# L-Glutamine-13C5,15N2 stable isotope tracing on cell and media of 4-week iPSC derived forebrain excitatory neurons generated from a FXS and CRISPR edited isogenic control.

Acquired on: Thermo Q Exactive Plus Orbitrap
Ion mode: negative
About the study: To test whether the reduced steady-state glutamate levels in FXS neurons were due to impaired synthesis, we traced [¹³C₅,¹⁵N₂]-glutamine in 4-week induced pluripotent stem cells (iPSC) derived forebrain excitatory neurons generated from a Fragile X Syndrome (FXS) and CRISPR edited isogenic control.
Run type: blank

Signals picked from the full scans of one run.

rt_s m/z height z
15 166.053 8.9e5 -
17 109.039 1.9e6 -
18 106.040 7.3e6 -
24 166.053 9.7e5 -
28 109.039 1.8e6 -
33 166.053 9.8e5 -
33 82.028 9.1e5 1
39 106.040 9.6e6 -
39 109.039 2.4e6 -
50 106.040 8.9e6 -
74 109.040 1.9e6 -
76 166.053 9.7e5 -
81 166.053 1.0e6 -
85 106.040 5.8e6 -
94 106.040 6.1e6 -
94 130.086 7.2e5 -
97 166.053 1.0e6 -
103 166.053 1.0e6 -
106 130.086 6.9e5 -
109 166.053 9.8e5 -
110 106.040 7.5e6 -
114 265.148 8.9e5 1
117 165.040 8.5e5 1
123 353.049 9.5e5 1
126 365.118 8.0e6 1
126 287.140 1.2e6 1
130 157.122 1.8e6 1
132 333.092 2.8e7 1
133 192.048 4.7e7 1
133 289.102 9.6e6 1
133 667.191 2.2e6 1
135 143.107 7.0e5 1
145 166.053 9.0e5 -
146 255.114 7.9e5 1
148 454.166 7.4e5 1
149 526.166 1.4e6 1
149 115.075 8.6e5 1
149 118.903 7.9e5 -
149 116.906 7.2e5 -
149 285.092 7.5e6 2
149 571.191 4.6e6 1
149 493.213 1.7e6 1
151 106.040 6.2e6 -
151 135.044 1.5e6 1
151 513.155 1.8e7 1
161 192.066 7.5e5 -
162 166.053 8.8e5 -
178 106.040 1.2e7 1
178 132.056 2.8e6 1
178 109.039 2.7e6 -
178 130.040 1.1e6 1
178 105.045 1.1e6 -
178 118.040 1.0e6 -
178 134.035 1.0e6 -
178 171.067 1.0e6 1
178 121.051 9.8e5 -
178 157.051 9.5e5 1
178 136.051 7.9e5 -
178 186.078 6.7e5 1
183 80.964 6.8e5 -
187 353.049 1.6e7 1
187 176.020 7.9e5 2
187 867.213 6.6e5 1
194 126.935 9.3e5 -
196 121.040 1.9e6 1
200 106.040 9.8e6 -
201 109.039 2.9e6 1
201 83.024 2.8e6 -
201 145.051 2.2e6 1
201 91.029 1.8e6 1
201 131.035 1.1e6 1
201 120.056 1.1e6 1
201 82.028 1.0e6 -
201 92.024 1.0e6 -
201 148.051 1.0e6 -
201 123.055 8.4e5 -
201 136.051 8.2e5 -
201 133.051 7.8e5 1
201 81.044 7.4e5 -
201 82.040 6.9e5 -
201 159.067 6.6e5 -
201 124.050 6.6e5 -
201 122.035 6.5e5 -
203 183.066 1.3e6 1
203 166.053 8.8e5 -
206 109.039 1.5e6 -
213 114.055 7.7e5 -
220 166.053 9.5e5 -
222 130.086 9.5e5 -
226 154.014 1.0e6 -
230 166.050 1.6e6 1
231 265.050 1.1e6 1
235 130.086 1.1e6 -
235 114.055 7.8e5 -
257 110.975 8.7e5 -
261 249.055 5.6e6 1
262 219.044 8.7e5 -
265 218.103 1.5e7 1
265 259.120 1.2e6 1
270 236.093 1.6e6 1
